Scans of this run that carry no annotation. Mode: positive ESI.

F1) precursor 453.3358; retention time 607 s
ms2 = [(135.0033, 15), (140.1479, 6), (158.9643, 17), (187.0364, 100), (188.0408, 12), (192.1801, 8), (195.0963, 18), (219.8027, 5), (230.0668, 15), (234.0383, 14), (249.9177, 13), (281.1606, 18), (301.1347, 14), (305.8505, 14), (364.8561, 13), (372.1607, 8), (385.1803, 16), (385.2155, 11), (387.2336, 18), (391.3409, 13), (402.8455, 7), (411.3227, 24), (413.1888, 14), (413.2755, 21)]

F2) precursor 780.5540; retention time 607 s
ms2 = [(121.1018, 11), (125.0004, 21), (129.9903, 10), (133.1034, 12), (146.9863, 28), (159.1149, 10), (164.0071, 11), (184.0747, 100), (226.9550, 30), (242.9168, 11), (269.2298, 13), (270.9665, 10), (294.3190, 10), (321.3421, 10), (361.2737, 16), (362.3022, 10), (363.3105, 12), (380.9619, 9), (389.3003, 12), (404.9293, 10), (436.8645, 10), (483.8455, 10), (488.8461, 19), (520.3353, 9), (560.2317, 9), (595.4778, 11), (597.4859, 23), (599.4854, 10), (637.5371, 9), (637.6125, 10), (692.6115, 13), (721.4766, 61), (722.4821, 28), (723.4672, 11), (778.6646, 9), (780.5518, 59)]

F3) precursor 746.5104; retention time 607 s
ms2 = [(113.1339, 23), (120.9650, 38), (146.9985, 19), (164.0074, 64), (165.0895, 24), (184.0735, 78), (200.9541, 41), (226.9567, 38), (263.2451, 26), (270.9774, 51), (287.2804, 20), (292.2944, 20), (294.3224, 20), (336.9294, 25), (337.9258, 21), (360.8982, 22), (391.1008, 23), (404.8171, 22), (405.9150, 23), (409.0888, 20), (474.9433, 19), (485.0019, 20), (510.3689, 21), (514.4595, 20), (582.3162, 29), (585.5654, 21), (603.5264, 20), (607.5157, 25), (667.2524, 31), (676.4373, 24), (706.4749, 30), (706.7035, 21), (707.7673, 22), (709.3895, 42), (744.4861, 64), (746.5109, 100)]

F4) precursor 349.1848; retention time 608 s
ms2 = [(125.0004, 23), (151.0435, 12), (229.2404, 16), (305.1200, 17), (346.7372, 13), (347.2637, 29), (347.3230, 14), (349.1799, 100)]

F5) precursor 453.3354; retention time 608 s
ms2 = [(98.0963, 27), (123.0368, 26), (158.9668, 25), (162.9384, 31), (166.0190, 37), (171.0076, 7), (179.9921, 30), (181.1152, 8), (187.0386, 100), (188.0340, 28), (189.0177, 33), (190.9908, 28), (198.2164, 35), (211.0951, 50), (226.2730, 30), (226.9561, 20), (239.0119, 35), (266.1819, 24), (267.1179, 26), (301.1457, 20), (322.8816, 27), (386.3334, 33), (405.2097, 44), (411.3096, 17), (411.3166, 16), (411.3317, 28), (413.2697, 27), (434.3640, 34), (451.2530, 25)]

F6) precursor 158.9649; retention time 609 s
ms2 = [(131.0621, 23), (144.0790, 36), (145.0985, 38), (146.0903, 100), (157.0905, 39)]

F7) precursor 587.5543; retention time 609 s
ms2 = [(135.0043, 15), (158.9617, 17), (177.0458, 20), (178.1226, 21), (179.0987, 20), (189.0779, 12), (198.1100, 21), (226.9482, 26), (243.9384, 16), (249.9240, 18), (265.9709, 12), (266.0651, 17), (267.1179, 16), (267.1569, 11), (315.2317, 18), (317.0505, 25), (317.2100, 18), (331.1952, 17), (378.9330, 14), (385.1647, 14), (398.8609, 11), (406.9141, 11), (413.2616, 15), (422.2511, 20), (424.3967, 13), (427.8682, 17), (456.8380, 13), (480.8296, 21), (517.4611, 17), (519.8179, 20), (528.8547, 11), (585.1917, 12), (585.3650, 26), (585.5046, 12), (585.5480, 17), (587.5528, 100)]

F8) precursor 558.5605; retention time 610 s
ms2 = [(135.0009, 31), (148.9352, 26), (150.9799, 39), (158.9769, 41), (200.9513, 33), (216.9252, 71), (216.9734, 8), (217.0878, 21), (218.9243, 34), (227.9586, 30), (240.9238, 59), (242.9199, 25), (243.9477, 23), (252.0996, 30), (305.1582, 46), (308.9064, 50), (310.9040, 53), (332.8843, 30), (348.9123, 39), (354.0987, 33), (364.3583, 16), (371.2053, 32), (375.2269, 27), (381.8325, 24), (398.8808, 12), (439.1470, 38), (469.3993, 27), (490.8222, 25), (498.2840, 34), (522.2529, 31), (522.2983, 18), (545.1107, 37), (555.3857, 38), (555.5733, 35), (556.5522, 23), (558.5621, 100)]

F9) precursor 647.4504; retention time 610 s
ms2 = [(103.0578, 13), (132.9898, 11), (139.1413, 9), (158.9668, 21), (197.9727, 9), (200.9570, 8), (216.9207, 9), (226.9535, 25), (229.0687, 10), (240.9171, 10), (241.9128, 8), (252.2766, 12), (262.2527, 12), (263.2548, 11), (264.2567, 11), (280.2613, 13), (307.9528, 10), (310.9250, 13), (330.8905, 11), (376.8917, 9), (378.3405, 10), (378.8865, 8), (380.8453, 10), (381.8675, 9), (395.3076, 12), (398.8848, 12), (449.8463, 9), (473.8120, 8), (489.8394, 12), (510.1486, 9), (535.3358, 19), (583.4117, 10), (626.6047, 12), (632.3018, 9), (644.8796, 9), (647.4533, 100)]

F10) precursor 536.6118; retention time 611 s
ms2 = [(129.9934, 18), (158.9635, 8), (179.0747, 9), (197.9756, 5), (200.9747, 11), (218.0859, 14), (225.0533, 12), (226.9535, 24), (232.1332, 8), (240.9140, 14), (244.9247, 15), (262.1065, 9), (265.9709, 11), (284.3004, 12), (284.3297, 11), (295.3373, 8), (298.9153, 12), (301.1422, 7), (308.9105, 7), (324.8335, 12), (332.2464, 12), (336.3618, 6), (346.8707, 12), (349.9130, 10), (352.9387, 10), (382.8326, 9), (419.2262, 10), (471.2336, 8), (483.4166, 5), (531.9393, 7), (532.5821, 8), (533.3353, 8), (533.4780, 9), (533.5424, 12), (534.4346, 6), (536.6110, 100)]

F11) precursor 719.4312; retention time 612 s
ms2 = [(129.9889, 29), (158.9718, 25), (184.0727, 58), (200.9559, 29), (226.9530, 69), (240.9202, 29), (243.9442, 23), (270.9800, 25), (277.1836, 28), (294.9373, 27), (310.9320, 20), (321.7989, 28), (362.9225, 33), (376.9019, 25), (378.9080, 36), (379.9409, 25), (380.9541, 35), (381.2338, 23), (416.8904, 53), (420.8863, 25), (439.2221, 26), (446.1479, 24), (446.9240, 27), (468.8605, 27), (470.8405, 32), (472.9330, 21), (483.2591, 20), (485.3350, 20), (492.4991, 25), (540.4710, 21), (540.7841, 26), (577.5045, 21), (581.4896, 23), (679.3978, 21), (708.8796, 20), (719.4363, 100)]

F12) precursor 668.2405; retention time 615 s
ms2 = [(135.0079, 37), (158.9567, 30), (200.9493, 31), (226.9519, 81), (227.9496, 28), (259.9201, 26), (265.9664, 39), (270.9796, 79), (283.2803, 31), (285.9394, 36), (336.9169, 28), (363.1968, 28), (366.1459, 34), (380.9580, 25), (382.2954, 29), (394.8962, 39), (395.9014, 33), (396.8761, 31), (430.8993, 39), (447.9615, 24), (486.9323, 24), (502.3304, 28), (530.8657, 27), (532.4655, 60), (533.4550, 30), (533.4828, 28), (534.3978, 42), (558.8477, 28), (566.3201, 27), (576.8208, 30), (591.7961, 31), (611.7878, 30), (627.3023, 31), (662.9150, 27), (665.5878, 44), (666.5795, 100)]

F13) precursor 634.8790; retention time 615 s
ms2 = [(90.9785, 8), (143.0822, 7), (158.9656, 26), (198.9625, 9), (200.9662, 6), (203.0055, 6), (226.9517, 100), (227.9556, 6), (228.9633, 7), (238.8765, 6), (248.0336, 6), (270.9895, 6), (275.2091, 6), (294.9406, 13), (294.9749, 9), (298.9187, 6), (307.2303, 8), (353.1443, 5), (362.9343, 11), (366.9156, 7), (375.2462, 7), (390.8547, 7), (407.2473, 5), (434.9034, 5), (438.1883, 6), (467.3448, 7), (482.5244, 7), (492.5476, 5), (499.3953, 6), (500.9486, 5), (506.5768, 8), (512.1104, 5), (548.6198, 6), (612.8023, 6), (631.4263, 7), (632.4238, 7)]

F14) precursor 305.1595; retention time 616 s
ms2 = [(91.0564, 79), (92.0103, 27), (133.0679, 31), (172.0345, 29), (212.2379, 74), (276.1310, 38), (290.1852, 29), (305.1559, 100)]

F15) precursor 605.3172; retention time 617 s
ms2 = [(128.9532, 14), (159.0245, 14), (161.1321, 12), (190.0479, 15), (193.0391, 13), (197.1336, 12), (200.9531, 42), (213.1153, 12), (215.0838, 12), (223.0566, 16), (226.9537, 26), (241.0593, 13), (265.9631, 13), (271.2079, 13), (279.1129, 100), (280.1211, 15), (297.1240, 21), (323.1820, 12), (335.1812, 20), (343.0929, 12), (353.1930, 12), (361.1056, 21), (374.1636, 12), (400.1537, 12), (420.8250, 12), (435.3351, 14), (437.1433, 12), (437.8884, 14), (477.3274, 13), (521.3800, 12), (602.5880, 15), (602.8616, 12), (603.4070, 12), (603.4560, 16), (603.6193, 12), (605.3182, 25)]

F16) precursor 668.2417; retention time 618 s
ms2 = [(136.1132, 31), (226.9536, 31), (227.9586, 31), (251.0863, 40), (265.9597, 40), (270.9862, 47), (283.2635, 47), (307.2094, 35), (310.2061, 37), (328.9138, 29), (352.9088, 28), (382.8637, 33), (394.8922, 26), (398.8768, 36), (401.2692, 29), (404.3088, 30), (413.2656, 43), (420.8146, 40), (430.9117, 31), (462.8725, 27), (465.7071, 33), (466.5535, 28), (494.8382, 33), (502.8703, 31), (530.8652, 32), (532.4633, 30), (534.2138, 28), (557.8507, 27), (584.9076, 31), (602.5392, 35), (608.4795, 35), (643.6117, 33), (665.5616, 100), (666.3063, 34), (666.5170, 28), (666.5668, 53)]

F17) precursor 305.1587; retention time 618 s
ms2 = [(91.0583, 33), (177.1544, 59), (212.2392, 69), (213.2315, 28), (219.0598, 35), (288.1243, 56), (289.1623, 15), (291.2168, 21), (303.1660, 42), (305.1577, 100)]

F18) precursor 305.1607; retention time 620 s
ms2 = [(94.0025, 4), (212.2345, 27), (213.2460, 21), (232.1089, 16), (260.1287, 27), (301.9163, 17), (305.1596, 100)]

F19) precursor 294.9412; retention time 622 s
ms2 = [(119.0605, 37), (149.0154, 20), (158.9671, 100), (163.0349, 45), (176.1308, 28), (251.1494, 49), (280.1604, 29)]

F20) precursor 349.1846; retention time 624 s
ms2 = [(98.0609, 19), (116.0569, 20), (181.1527, 16), (184.0842, 19), (262.2579, 15), (349.1825, 100)]

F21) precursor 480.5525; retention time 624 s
ms2 = [(150.9799, 9), (162.9414, 13), (169.0483, 9), (194.0885, 9), (196.9771, 8), (201.0875, 1), (208.9492, 12), (214.1450, 9), (226.2640, 8), (226.9501, 6), (232.9283, 10), (242.2844, 9), (249.0470, 6), (268.2934, 7), (268.7858, 1), (287.0409, 7), (317.0150, 5), (335.1876, 11), (336.3071, 8), (344.1849, 9), (408.3405, 9), (413.2858, 7), (473.8250, 3), (477.5100, 5), (478.2061, 5), (478.2583, 12), (480.5504, 100)]

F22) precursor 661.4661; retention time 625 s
ms2 = [(129.9911, 9), (151.0753, 8), (151.1267, 12), (164.1422, 7), (200.9582, 8), (216.9265, 11), (218.9184, 8), (225.0772, 32), (226.9532, 18), (227.9556, 7), (241.9190, 9), (243.0843, 10), (270.9763, 10), (302.2310, 7), (339.2845, 8), (363.1247, 10), (385.1725, 9), (422.8933, 10), (434.2437, 10), (437.2307, 7), (455.9876, 8), (457.0209, 9), (483.0666, 9), (489.3058, 10), (549.3231, 8), (549.3408, 9), (549.3524, 10), (550.3318, 8), (551.3548, 8), (601.4480, 11), (602.4451, 8), (644.5208, 10), (658.5032, 33), (659.3125, 7), (659.5165, 41), (661.4684, 100)]

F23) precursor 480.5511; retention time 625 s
ms2 = [(100.8873, 9), (107.9699, 8), (111.1151, 6), (140.9548, 9), (158.9743, 9), (162.9434, 5), (180.9519, 8), (230.9219, 6), (232.9162, 7), (233.1136, 6), (239.0796, 6), (256.3039, 3), (257.2957, 7), (276.9286, 5), (301.1484, 7), (302.1446, 5), (343.1187, 5), (345.2417, 3), (354.9456, 4), (389.1629, 6), (389.8777, 2), (394.8646, 5), (414.2736, 9), (441.3017, 3), (461.2554, 2), (473.9809, 6), (475.5767, 3), (478.3758, 3), (480.5526, 100)]

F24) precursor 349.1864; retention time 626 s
ms2 = [(142.9537, 22), (179.0721, 11), (243.0595, 14), (292.0699, 11), (293.1763, 17), (347.1969, 17), (347.2674, 19), (349.1853, 100)]

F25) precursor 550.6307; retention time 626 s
ms2 = [(150.1293, 5), (158.9618, 8), (200.9468, 7), (216.9177, 5), (230.9400, 3), (230.9612, 4), (233.8130, 2), (240.9202, 5), (256.9032, 5), (278.9425, 4), (282.8617, 5), (298.9222, 6), (315.9989, 7), (339.2882, 2), (380.8376, 7), (394.8606, 4), (398.8967, 6), (403.1291, 3), (413.2858, 4), (417.0002, 5), (436.8604, 5), (437.2265, 2), (454.2553, 5), (481.2613, 5), (492.0177, 6), (492.5511, 5), (507.4383, 8), (529.4498, 4), (548.2795, 5), (548.5965, 5), (550.6279, 100)]

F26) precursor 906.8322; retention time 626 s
ms2 = [(226.9518, 100), (237.1510, 17), (259.0417, 18), (294.9304, 17), (308.9489, 16), (326.0757, 22), (362.9295, 37), (378.9253, 14), (430.9201, 79), (431.9037, 18), (432.9208, 23), (498.9070, 50), (566.8912, 26), (567.8886, 19), (568.9193, 20), (588.8321, 16), (602.2070, 15), (602.3243, 18), (634.7462, 20), (635.8746, 16), (636.9091, 18), (649.5021, 17), (698.5637, 23), (724.3132, 14), (729.9480, 25), (759.5737, 18), (766.5720, 18), (769.4811, 17), (770.8312, 15), (772.5037, 17), (781.5662, 14), (786.8104, 15), (807.5557, 14), (842.5267, 15), (842.5875, 14), (850.5696, 14)]

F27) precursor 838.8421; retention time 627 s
ms2 = [(158.9618, 13), (176.0647, 13), (186.0769, 15), (226.9541, 63), (263.0966, 15), (265.9579, 13), (267.9675, 15), (291.9372, 16), (294.9352, 17), (298.9015, 16), (299.9277, 15), (344.3031, 15), (362.9290, 89), (364.9207, 13), (414.9261, 20), (428.3994, 15), (430.9150, 100), (431.7796, 13), (431.9233, 15), (443.9269, 15), (496.9122, 15), (498.8998, 29), (498.9070, 22), (499.9030, 25), (566.8869, 15), (605.9000, 18), (670.8295, 14), (675.7974, 13), (681.7861, 15), (686.4449, 16), (770.4781, 13), (770.5227, 22), (772.5209, 16), (832.1895, 15), (835.5859, 26), (835.7758, 14)]

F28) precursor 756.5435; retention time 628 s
ms2 = [(135.0056, 10), (149.0956, 12), (151.1316, 13), (158.9693, 13), (184.0737, 100), (185.0803, 11), (197.2314, 11), (221.0289, 13), (226.9504, 17), (237.0284, 10), (265.9612, 10), (269.2265, 11), (270.9731, 9), (289.2774, 9), (294.9475, 10), (299.0048, 9), (320.1521, 22), (321.1531, 9), (352.8982, 11), (361.2846, 15), (362.2757, 9), (364.2812, 10), (417.9354, 9), (508.8728, 12), (571.4803, 9), (572.4794, 11), (575.8604, 10), (591.3847, 12), (594.8356, 11), (612.5314, 9), (620.5317, 9), (624.8174, 11), (705.0009, 9), (711.4836, 10), (723.6170, 9), (756.5358, 63)]

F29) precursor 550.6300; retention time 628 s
ms2 = [(158.9668, 15), (208.9464, 7), (210.0756, 6), (268.9653, 5), (270.9829, 7), (279.0090, 7), (287.9993, 5), (301.1318, 8), (302.3660, 3), (313.1856, 6), (329.2351, 8), (340.3668, 5), (368.9923, 4), (379.1694, 5), (413.2701, 7), (420.8372, 6), (445.2907, 3), (456.8550, 8), (482.2752, 7), (492.5574, 6), (507.4462, 7), (515.6111, 10), (536.4148, 6), (543.9357, 4), (547.0034, 5), (547.4131, 6), (548.6058, 6), (550.6309, 100)]

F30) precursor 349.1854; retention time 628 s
ms2 = [(137.1344, 25), (178.0323, 19), (223.1257, 18), (234.9678, 20), (235.1509, 25), (235.2180, 10), (237.1112, 15), (262.2611, 17), (289.2875, 3), (349.1851, 100)]

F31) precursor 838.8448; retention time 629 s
ms2 = [(106.9528, 7), (158.9619, 8), (184.0745, 9), (200.9549, 10), (226.9525, 48), (243.9477, 11), (270.9874, 13), (281.9420, 9), (294.9422, 10), (339.0389, 11), (342.8718, 12), (362.9281, 71), (363.9269, 13), (364.9321, 11), (380.8531, 12), (430.9133, 100), (431.9176, 15), (432.9157, 9), (498.9040, 9), (499.9024, 10), (559.5206, 10), (566.8860, 17), (582.9791, 9), (632.3918, 8), (643.7985, 13), (647.7990, 9), (665.5822, 10), (719.7783, 12), (771.5005, 9), (772.5258, 13), (772.7337, 10), (773.5226, 9), (774.5272, 11), (781.8165, 8), (796.6155, 8), (836.0640, 11)]

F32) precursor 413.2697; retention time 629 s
ms2 = [(135.0102, 47), (137.0575, 49), (140.1408, 37), (140.9666, 57), (148.9376, 32), (150.1268, 74), (164.9361, 65), (170.9972, 42), (180.0107, 30), (183.0434, 6), (187.0228, 28), (277.1505, 9), (300.8763, 44), (301.1422, 100), (380.0496, 21)]

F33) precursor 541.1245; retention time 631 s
ms2 = [(132.9921, 18), (135.0012, 33), (158.9644, 16), (198.9597, 12), (200.9533, 100), (201.9521, 16), (205.0893, 16), (223.1019, 16), (241.0963, 14), (265.9669, 13), (266.9780, 13), (268.9686, 16), (270.9817, 19), (321.2208, 13), (330.9055, 14), (336.9278, 15), (337.9332, 17), (339.2515, 12), (346.9745, 12), (362.8669, 19), (380.8647, 11), (382.3619, 19), (398.8689, 10), (400.8587, 21), (405.8429, 12), (405.9912, 19), (459.8716, 12), (479.5388, 12), (480.5809, 11), (500.9442, 14), (538.5839, 35), (539.2994, 16), (539.3549, 19), (539.4104, 18), (539.6180, 15), (541.1217, 86)]

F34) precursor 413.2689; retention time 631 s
ms2 = [(116.0526, 34), (129.9911, 60), (135.0033, 31), (147.1168, 37), (150.1279, 100), (189.0231, 33), (192.8401, 5), (211.0893, 38), (237.1112, 35), (255.1327, 27), (259.1250, 35), (301.1353, 45), (322.8708, 31), (343.1335, 36), (367.3236, 36), (372.1606, 17), (394.3783, 25), (411.2775, 38), (411.3865, 46), (411.4349, 33), (413.2737, 23)]

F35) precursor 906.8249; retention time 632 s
ms2 = [(132.9852, 17), (135.0033, 19), (158.9593, 21), (226.9524, 100), (228.9482, 17), (242.9509, 19), (270.9735, 24), (294.9373, 20), (296.9470, 24), (326.0644, 18), (362.9250, 61), (363.2309, 17), (413.2737, 22), (423.1349, 22), (430.9148, 76), (431.9279, 18), (432.9158, 22), (432.9315, 34), (498.9025, 39), (547.3526, 28), (566.8895, 71), (567.9741, 23), (597.8439, 20), (634.8776, 51), (661.2711, 22), (662.7664, 17), (671.8918, 17), (686.3094, 27), (750.7850, 19), (751.7886, 24), (754.0768, 17), (769.6829, 24), (771.5060, 18), (780.6150, 28), (807.8667, 24), (903.1069, 25)]

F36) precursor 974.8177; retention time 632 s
ms2 = [(216.9265, 29), (217.0878, 28), (226.9535, 43), (280.0838, 33), (293.0843, 18), (294.9407, 21), (362.9272, 52), (378.9911, 25), (420.8863, 23), (430.9156, 100), (431.9114, 25), (432.9259, 19), (461.9524, 26), (463.7121, 20), (498.9054, 33), (553.4597, 19), (566.8823, 74), (567.8840, 35), (571.8890, 18), (587.5338, 23), (634.8900, 42), (639.9161, 28), (682.4879, 22), (720.8466, 20), (747.5003, 21), (752.7712, 25), (773.5322, 24), (774.8540, 24), (782.3898, 27), (822.4924, 27), (834.5335, 19), (841.3198, 21), (851.7192, 31), (895.7775, 23), (908.5276, 20), (909.5297, 25)]

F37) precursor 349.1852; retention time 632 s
ms2 = [(91.0564, 31), (125.0026, 16), (144.9331, 29), (194.0635, 3), (200.9239, 22), (223.1257, 17), (230.0608, 15), (262.2547, 27), (290.1479, 19), (347.3564, 14), (349.1872, 100)]

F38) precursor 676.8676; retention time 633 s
ms2 = [(135.0031, 27), (182.0512, 25), (183.0945, 26), (185.0724, 27), (200.9530, 97), (202.9573, 23), (222.9058, 25), (226.9537, 100), (239.9605, 22), (243.9446, 22), (265.9644, 37), (270.9768, 30), (271.1163, 26), (271.9798, 30), (287.1623, 24), (336.0006, 26), (336.9253, 73), (362.9401, 26), (363.1475, 22), (365.9137, 23), (395.2087, 24), (404.9186, 22), (405.3298, 27), (412.2426, 25), (413.2252, 30), (413.2668, 28), (435.1649, 28), (470.2318, 27), (472.9070, 27), (565.1697, 24), (574.5526, 23), (607.5078, 23), (611.2809, 24), (635.5086, 25), (674.5201, 23), (675.3163, 24)]

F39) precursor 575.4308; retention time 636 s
ms2 = [(129.9843, 4), (175.9433, 3), (197.9699, 5), (217.1171, 4), (239.9358, 5), (249.1098, 4), (254.1831, 3), (281.1272, 5), (300.8763, 3), (301.0248, 3), (301.2182, 4), (305.2173, 3), (308.9035, 3), (320.2549, 4), (348.2360, 3), (371.1631, 3), (371.1938, 3), (381.8636, 4), (390.8647, 4), (411.1968, 4), (430.8538, 3), (462.9881, 5), (463.3062, 24), (463.3522, 7), (464.2780, 4), (464.3166, 4), (465.3034, 4), (473.4432, 3), (505.3413, 4), (514.4053, 4), (518.1540, 5), (520.5805, 5), (572.5070, 10), (573.4088, 6), (573.5028, 4), (575.4290, 100)]

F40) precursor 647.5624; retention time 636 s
ms2 = [(153.0017, 6), (158.9665, 8), (175.9539, 7), (180.0802, 7), (224.9040, 7), (242.9230, 7), (270.9862, 8), (279.1619, 6), (295.1526, 6), (297.1236, 6), (307.1117, 9), (309.9782, 6), (310.9078, 7), (321.1994, 6), (330.8874, 6), (348.9234, 8), (362.9427, 7), (363.1436, 7), (375.9520, 6), (376.9019, 7), (378.9020, 6), (398.8710, 8), (402.8654, 7), (466.8545, 8), (469.9298, 6), (512.2680, 7), (523.1219, 9), (535.8664, 8), (581.1642, 6), (588.9480, 7), (608.4246, 13), (609.4156, 9), (613.0881, 7), (645.0817, 9), (645.4341, 8), (647.5632, 100)]

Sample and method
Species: Homo sapiens
Acquired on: maXis
Study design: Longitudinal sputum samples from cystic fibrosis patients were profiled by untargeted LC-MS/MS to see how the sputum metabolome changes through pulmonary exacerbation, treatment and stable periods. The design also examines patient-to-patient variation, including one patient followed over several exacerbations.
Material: sputum
Method: Bruker maXis qTOF, positive mode, LC-MS/MS
Clinical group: cystic fibrosis
Extract: ethyl acetate then methanol
Project: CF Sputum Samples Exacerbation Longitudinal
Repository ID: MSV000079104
